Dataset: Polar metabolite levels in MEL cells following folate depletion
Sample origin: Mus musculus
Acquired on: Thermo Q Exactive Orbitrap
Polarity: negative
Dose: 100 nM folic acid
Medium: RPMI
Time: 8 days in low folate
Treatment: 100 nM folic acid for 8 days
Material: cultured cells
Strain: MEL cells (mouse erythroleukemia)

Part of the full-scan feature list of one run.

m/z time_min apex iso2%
240.864 19.94 7.9e4 -
638.689 19.94 7.6e4 -
752.560 19.94 7.5e4 -
852.517 19.94 6.8e4 -
401.786 19.94 6.1e4 -
390.806 19.94 6.0e4 -
219.883 19.94 5.2e4 -
716.602 19.94 5.1e4 -
928.425 19.94 5.0e4 -
194.937 19.94 4.9e4 -
788.517 19.94 4.9e4 -
654.598 19.94 4.8e4 -
100.965 19.94 4.8e4 -
134.926 19.94 4.6e4 -
310.840 19.94 4.2e4 -
814.560 19.94 4.2e4 -
126.020 19.94 3.7e4 -
144.955 19.94 3.0e4 -
242.896 19.96 1.7e5 -
340.815 19.96 1.7e5 -
636.690 19.96 1.6e5 -
98.949 19.96 1.5e5 -
616.642 19.96 7.0e4 -
380.824 19.96 6.5e4 -
586.678 19.96 4.6e4 -
394.784 19.96 3.8e4 -
408.762 19.96 3.7e4 -
310.795 19.96 3.6e4 -
278.859 19.96 3.6e4 -
182.911 19.96 3.6e4 -
534.711 19.96 3.3e4 -
116.955 19.99 2.8e5 -
172.918 19.99 2.6e5 -
674.648 19.99 1.6e5 -
434.737 19.99 1.4e5 -
498.775 19.99 1.0e5 -
554.679 19.99 9.8e4 -
160.943 19.99 9.7e4 -
141.974 19.99 8.4e4 -
850.518 19.99 6.8e4 -
276.896 19.99 6.7e4 -
522.755 19.99 6.4e4 -
660.670 19.99 5.3e4 -
478.728 19.99 5.1e4 -
475.735 19.99 4.6e4 -
578.686 19.99 4.6e4 -
926.427 19.99 4.1e4 -
336.798 19.99 3.7e4 -
575.689 19.99 3.1e4 -
470.763 19.99 3.1e4 -
154.979 19.99 2.5e4 -
340.831 20.01 1.1e5 -
576.686 20.01 1.0e5 -
714.601 20.01 9.7e4 -
202.919 20.01 9.6e4 -
116.993 20.01 9.0e4 -
434.796 20.01 7.2e4 -
116.929 20.01 5.9e4 -
890.471 20.01 5.8e4 -
598.733 20.01 3.8e4 -
754.561 20.01 3.6e4 -
210.883 20.01 3.6e4 -
161.019 20.01 3.0e4 -
348.840 20.01 3.0e4 -
228.849 20.01 3.0e4 -
320.824 20.01 2.7e4 -
774.573 20.01 2.7e4 -
154.981 20.01 2.6e4 -
254.864 20.03 1.6e5 -
156.940 20.03 7.7e4 -
117.003 20.03 7.6e4 -
270.849 20.03 7.1e4 -
202.902 20.03 7.0e4 -
238.886 20.03 4.2e4 -
613.647 20.03 3.8e4 -
452.765 20.03 3.7e4 -
74.974 20.03 3.5e4 -
116.946 20.03 3.2e4 -
235.122 20.03 3.1e4 -
572.651 20.03 3.1e4 -
260.899 20.03 3.0e4 -
525.708 20.03 2.9e4 -
116.973 20.03 2.8e4 -
221.155 20.06 4.5e4 -
294.853 20.06 4.4e4 -
90.936 20.06 4.4e4 -
160.895 20.06 3.2e4 -
260.914 20.06 2.7e4 -
244.894 20.08 2.9e4 -
692.594 20.08 2.9e4 -
150.960 20.11 9.6e4 -
116.963 20.13 4.5e5 -
116.965 20.13 2.2e5 -
99.009 20.13 1.6e5 -
116.967 20.13 7.2e4 -
258.885 20.13 3.0e4 -
774.605 20.13 2.6e4 -
194.950 20.16 1.3e5 -
160.957 20.16 8.2e4 -
98.949 20.18 6.2e4 -
